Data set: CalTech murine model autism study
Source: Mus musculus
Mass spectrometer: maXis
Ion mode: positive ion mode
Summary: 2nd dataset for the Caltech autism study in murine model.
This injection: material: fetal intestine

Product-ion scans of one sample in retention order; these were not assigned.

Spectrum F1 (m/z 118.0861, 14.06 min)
116.972 = 162, 117.061 = 63, 117.960 = 258, 117.976 = 151, 118.087 = 1000

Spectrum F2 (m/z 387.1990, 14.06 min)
80.946 = 110, 107.969 = 31, 184.886 = 35, 204.989 = 33, 215.956 = 37,
216.923 = 114, 220.094 = 31, 220.123 = 20, 252.865 = 46, 319.001 = 51,
340.782 = 59, 341.190 = 103, 351.126 = 29, 371.307 = 37, 372.293 = 42,
384.271 = 29, 385.257 = 305, 385.310 = 107, 387.200 = 1000

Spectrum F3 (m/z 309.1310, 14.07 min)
80.948 = 210, 82.942 = 198, 140.902 = 85, 172.977 = 117, 184.889 = 89,
223.885 = 113, 246.159 = 89, 260.883 = 65, 268.300 = 81, 271.197 = 121,
307.187 = 69, 307.251 = 137, 307.280 = 129, 309.128 = 1000

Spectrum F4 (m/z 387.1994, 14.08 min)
80.948 = 160, 158.961 = 84, 163.002 = 59, 164.159 = 73, 187.051 = 50,
193.039 = 50, 216.923 = 137, 220.956 = 53, 223.891 = 64, 260.962 = 64,
267.266 = 53, 270.972 = 57, 320.852 = 53, 321.240 = 73, 329.163 = 55,
341.191 = 267, 342.207 = 68, 343.207 = 59, 353.809 = 50, 385.248 = 486,
385.303 = 203, 387.199 = 1000

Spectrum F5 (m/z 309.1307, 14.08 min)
80.948 = 121, 82.945 = 65, 87.042 = 90, 90.976 = 55, 140.901 = 45,
184.887 = 93, 210.913 = 79, 237.016 = 110, 252.869 = 65, 265.896 = 52,
268.299 = 72, 307.255 = 45, 309.134 = 1000

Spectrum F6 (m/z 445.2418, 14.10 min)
106.951 = 39, 107.081 = 49, 131.000 = 39, 140.959 = 57, 158.962 = 39,
161.133 = 51, 162.909 = 53, 162.998 = 46, 164.114 = 48, 184.888 = 74,
216.921 = 49, 218.922 = 60, 286.810 = 46, 308.898 = 49, 341.195 = 125,
379.920 = 53, 395.932 = 39, 399.240 = 95, 404.970 = 62, 443.275 = 65,
443.334 = 299, 445.242 = 1000

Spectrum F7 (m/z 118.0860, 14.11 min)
104.018 = 49, 118.085 = 1000

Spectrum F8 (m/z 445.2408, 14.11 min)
80.946 = 57, 135.003 = 59, 140.984 = 63, 216.930 = 49, 226.129 = 40,
228.923 = 36, 275.881 = 36, 284.807 = 40, 292.102 = 32, 295.185 = 63,
317.008 = 40, 353.219 = 32, 384.163 = 47, 399.238 = 113, 399.960 = 45,
404.990 = 61, 406.965 = 85, 434.901 = 71, 443.194 = 38, 443.299 = 126,
443.338 = 91, 445.240 = 1000

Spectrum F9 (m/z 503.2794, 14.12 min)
117.090 = 64, 135.008 = 83, 140.069 = 78, 165.056 = 61, 183.066 = 64,
226.954 = 49, 257.962 = 51, 312.732 = 54, 334.972 = 64, 335.110 = 64,
385.187 = 54, 388.286 = 51, 390.794 = 61, 411.268 = 118, 441.032 = 56,
441.895 = 51, 442.786 = 83, 457.281 = 130, 501.318 = 167, 501.365 = 118,
501.406 = 64, 503.282 = 1000

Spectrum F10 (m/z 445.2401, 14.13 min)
82.945 = 100, 90.977 = 50, 140.967 = 39, 198.863 = 34, 216.923 = 58,
223.097 = 48, 238.905 = 39, 244.843 = 34, 260.876 = 40, 276.946 = 37,
279.094 = 39, 299.950 = 36, 346.137 = 42, 354.235 = 36, 378.797 = 36,
390.025 = 45, 399.236 = 56, 399.975 = 34, 440.372 = 51, 443.282 = 81,
443.340 = 212, 445.243 = 1000

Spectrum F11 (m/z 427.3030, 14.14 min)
80.945 = 122, 90.975 = 300, 159.154 = 59, 168.977 = 81, 176.032 = 56,
186.996 = 78, 190.899 = 98, 208.909 = 51, 226.950 = 61, 244.846 = 54,
258.828 = 59, 336.937 = 78, 359.148 = 56, 366.966 = 51, 384.316 = 51,
385.007 = 78, 386.863 = 73, 424.453 = 134, 425.221 = 78, 425.287 = 68,
425.447 = 100, 427.302 = 1000

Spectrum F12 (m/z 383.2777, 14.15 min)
92.053 = 96, 186.884 = 107, 210.929 = 73, 216.921 = 123, 225.118 = 84,
253.140 = 73, 254.981 = 61, 257.888 = 77, 315.003 = 84, 319.046 = 61,
338.338 = 88, 338.936 = 84, 339.343 = 69, 345.233 = 96, 355.804 = 111,
380.973 = 92, 381.072 = 61, 381.299 = 65, 383.275 = 1000

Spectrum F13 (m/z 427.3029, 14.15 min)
83.085 = 68, 86.093 = 75, 90.978 = 54, 135.004 = 57, 172.209 = 48,
179.072 = 61, 184.890 = 106, 192.996 = 59, 202.900 = 50, 208.912 = 61,
226.945 = 188, 234.980 = 79, 282.142 = 54, 358.954 = 45, 361.841 = 48,
388.876 = 63, 407.950 = 48, 408.304 = 45, 424.263 = 43, 424.449 = 66,
425.279 = 127, 427.302 = 1000

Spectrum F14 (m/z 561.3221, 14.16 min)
87.043 = 39, 98.906 = 33, 169.064 = 29, 170.023 = 30, 171.977 = 28,
174.054 = 24, 183.063 = 30, 216.922 = 28, 226.112 = 36, 226.959 = 24,
282.274 = 43, 310.311 = 46, 364.121 = 31, 422.962 = 33, 425.045 = 28,
428.791 = 31, 515.332 = 55, 516.317 = 31, 559.188 = 41, 559.374 = 770,
559.518 = 1000, 561.325 = 569

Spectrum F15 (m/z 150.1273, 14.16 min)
80.948 = 167, 82.946 = 215, 91.057 = 109, 135.057 = 76, 135.103 = 149,
150.129 = 1000

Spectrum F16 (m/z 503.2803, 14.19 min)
132.988 = 67, 135.972 = 48, 140.074 = 55, 160.029 = 50, 194.993 = 76,
208.905 = 48, 217.050 = 42, 234.913 = 46, 244.943 = 44, 248.864 = 42,
313.204 = 42, 332.885 = 46, 333.171 = 48, 334.194 = 44, 378.804 = 67,
435.741 = 46, 445.217 = 44, 454.799 = 59, 457.271 = 63, 500.355 = 90,
501.328 = 210, 503.285 = 1000

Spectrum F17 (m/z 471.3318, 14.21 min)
101.056 = 62, 106.966 = 40, 111.115 = 40, 156.991 = 51, 184.891 = 44,
206.114 = 38, 208.911 = 38, 238.899 = 38, 238.958 = 54, 256.916 = 54,
262.930 = 44, 300.932 = 45, 305.244 = 58, 343.034 = 40, 412.999 = 40,
415.256 = 56, 432.972 = 45, 452.455 = 40, 468.969 = 38, 469.150 = 38,
469.312 = 85, 471.330 = 1000

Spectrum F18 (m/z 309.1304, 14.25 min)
80.947 = 936, 82.944 = 745, 87.052 = 490, 175.027 = 277, 199.122 = 660,
241.107 = 404, 243.940 = 447, 263.035 = 447, 267.098 = 511, 270.285 = 1000,
307.155 = 404, 307.188 = 426

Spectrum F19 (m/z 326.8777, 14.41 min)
90.977 = 596, 127.087 = 145, 135.072 = 122, 158.967 = 1000, 159.974 = 86,
192.869 = 86, 209.117 = 200, 233.898 = 200, 234.909 = 102, 235.907 = 94,
243.896 = 169, 258.897 = 114, 261.901 = 153, 262.902 = 98, 263.884 = 227,
279.907 = 192, 281.919 = 110, 282.328 = 94, 284.816 = 118, 285.296 = 106,
302.921 = 118, 325.227 = 145

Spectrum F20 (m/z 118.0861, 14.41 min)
76.933 = 158, 77.934 = 72, 93.954 = 54, 94.941 = 95, 118.088 = 1000

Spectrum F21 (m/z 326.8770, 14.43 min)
90.977 = 1000, 92.987 = 68, 108.969 = 73, 158.963 = 692, 190.904 = 162,
191.898 = 76, 199.895 = 81, 208.892 = 59, 216.920 = 100, 233.907 = 149,
236.152 = 84, 245.880 = 105, 256.853 = 65, 261.895 = 330, 262.923 = 92,
279.905 = 254, 280.260 = 68, 284.912 = 157, 286.305 = 97, 296.989 = 81,
304.921 = 86, 321.013 = 81

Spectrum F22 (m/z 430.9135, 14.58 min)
90.974 = 224, 128.953 = 179, 158.965 = 549, 159.797 = 85, 184.890 = 195,
190.009 = 130, 190.899 = 94, 199.942 = 98, 206.905 = 98, 226.949 = 1000,
227.957 = 102, 250.877 = 102, 294.933 = 122, 297.022 = 102, 314.851 = 85,
353.691 = 122, 357.201 = 114, 362.941 = 167, 415.383 = 118, 428.225 = 134,
428.304 = 333, 429.283 = 642

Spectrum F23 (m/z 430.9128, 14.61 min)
90.977 = 396, 132.977 = 39, 158.964 = 230, 170.992 = 39, 184.891 = 91,
208.907 = 39, 216.763 = 51, 226.953 = 1000, 227.874 = 37, 252.881 = 47,
256.292 = 67, 256.900 = 55, 294.943 = 126, 298.037 = 61, 317.915 = 69,
320.869 = 53, 322.865 = 39, 413.227 = 53, 415.250 = 49, 423.807 = 49,
428.302 = 187, 429.286 = 354

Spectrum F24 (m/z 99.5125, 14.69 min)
83.999 = 37, 88.002 = 205, 89.004 = 36, 92.948 = 60, 97.010 = 1000,
98.009 = 137

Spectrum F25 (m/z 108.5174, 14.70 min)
83.999 = 88, 86.005 = 179, 87.004 = 238, 87.039 = 198, 88.003 = 99,
89.008 = 99, 94.942 = 55, 96.010 = 579, 97.010 = 729, 98.014 = 1000,
99.002 = 99, 101.011 = 128, 105.015 = 253, 106.017 = 88, 106.108 = 117

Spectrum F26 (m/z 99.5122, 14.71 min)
76.931 = 19, 78.997 = 19, 87.003 = 48, 88.005 = 320, 89.006 = 29,
96.009 = 55, 97.009 = 1000, 97.989 = 25, 98.009 = 110

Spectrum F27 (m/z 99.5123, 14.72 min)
74.938 = 43, 87.004 = 331, 87.910 = 30, 88.004 = 396, 88.024 = 27,
89.003 = 51, 90.946 = 45, 95.919 = 27, 96.009 = 391, 97.010 = 1000,
98.011 = 115

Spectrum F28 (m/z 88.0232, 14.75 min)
85.005 = 273, 86.006 = 1000

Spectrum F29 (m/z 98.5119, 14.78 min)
78.000 = 79, 86.006 = 154, 87.004 = 1000, 88.006 = 99, 89.003 = 23,
90.947 = 38, 95.012 = 63, 96.009 = 942, 97.010 = 190

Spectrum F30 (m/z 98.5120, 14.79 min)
77.003 = 19, 77.999 = 32, 85.996 = 18, 86.006 = 29, 86.970 = 19,
87.004 = 764, 87.097 = 17, 88.004 = 16, 90.948 = 73, 95.012 = 23,
96.010 = 1000, 97.010 = 116

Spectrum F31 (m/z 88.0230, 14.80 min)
78.000 = 970, 84.093 = 172, 86.006 = 1000

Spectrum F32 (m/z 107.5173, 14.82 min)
84.021 = 133, 86.007 = 1000, 87.004 = 612, 87.027 = 82, 90.903 = 119,
93.008 = 139, 95.012 = 871, 95.987 = 105, 96.008 = 476, 97.012 = 109,
98.015 = 71, 98.109 = 122, 99.951 = 119, 106.015 = 105

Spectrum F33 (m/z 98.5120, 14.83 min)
77.999 = 22, 86.005 = 20, 87.004 = 782, 87.100 = 11, 90.947 = 71,
95.010 = 70, 95.113 = 12, 96.009 = 1000, 97.010 = 71

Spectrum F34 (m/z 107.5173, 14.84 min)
77.000 = 294, 85.991 = 96, 86.008 = 263, 87.005 = 500, 88.930 = 114,
88.951 = 105, 95.011 = 1000, 96.009 = 224, 97.953 = 88, 98.012 = 290,
98.954 = 105, 99.015 = 127, 104.016 = 96, 105.029 = 48

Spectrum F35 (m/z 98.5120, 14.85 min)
77.997 = 66, 82.994 = 12, 86.007 = 51, 87.004 = 951, 90.949 = 59,
95.013 = 14, 96.009 = 1000, 97.012 = 19

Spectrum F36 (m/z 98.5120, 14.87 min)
78.000 = 56, 79.016 = 10, 86.006 = 66, 87.004 = 992, 87.059 = 26,
88.021 = 10, 90.009 = 24, 90.947 = 88, 95.012 = 68, 96.009 = 1000,
96.970 = 11, 97.010 = 54

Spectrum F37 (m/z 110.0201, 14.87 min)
77.999 = 111, 86.006 = 64, 87.004 = 1000, 88.005 = 28, 95.011 = 56,
96.009 = 715, 97.010 = 33, 98.013 = 109, 99.013 = 335, 99.948 = 37,
105.015 = 57, 106.015 = 28, 107.014 = 13, 108.019 = 59, 110.021 = 93

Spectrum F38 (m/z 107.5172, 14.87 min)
85.009 = 247, 86.005 = 773, 87.002 = 461, 88.952 = 136, 93.019 = 188,
94.011 = 208, 95.013 = 1000, 96.015 = 253, 96.951 = 149, 97.005 = 182,
98.016 = 162, 99.001 = 260, 100.116 = 91

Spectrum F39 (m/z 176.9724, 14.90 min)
84.961 = 82, 108.951 = 89, 114.971 = 102, 125.963 = 184, 131.002 = 157,
132.967 = 89, 138.972 = 89, 146.966 = 116, 149.010 = 119, 151.982 = 126,
153.933 = 113, 153.964 = 205, 154.936 = 99, 158.960 = 235, 159.969 = 140,
160.972 = 184, 161.977 = 89, 162.972 = 560, 167.017 = 133, 171.981 = 119,
173.033 = 96, 176.973 = 1000

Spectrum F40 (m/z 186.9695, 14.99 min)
84.960 = 298, 90.947 = 242, 105.934 = 253, 107.949 = 124, 114.973 = 312,
117.944 = 146, 117.979 = 359, 118.941 = 387, 118.967 = 204, 119.950 = 434,
119.974 = 162, 128.951 = 340, 135.946 = 136, 135.991 = 131, 136.952 = 301,
145.931 = 216, 146.961 = 176, 153.955 = 218, 154.961 = 124, 159.970 = 343,
163.940 = 1000, 181.950 = 988

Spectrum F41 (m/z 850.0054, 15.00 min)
185.938 = 139, 217.921 = 159, 222.947 = 134, 235.969 = 179, 253.981 = 164,
263.963 = 139, 288.885 = 174, 301.730 = 119, 326.775 = 114, 369.957 = 124,
439.697 = 144, 539.629 = 119, 543.956 = 119, 580.063 = 109, 591.953 = 124,
638.474 = 134, 655.982 = 109, 675.997 = 169, 710.595 = 194, 738.620 = 184,
807.991 = 1000, 809.014 = 219
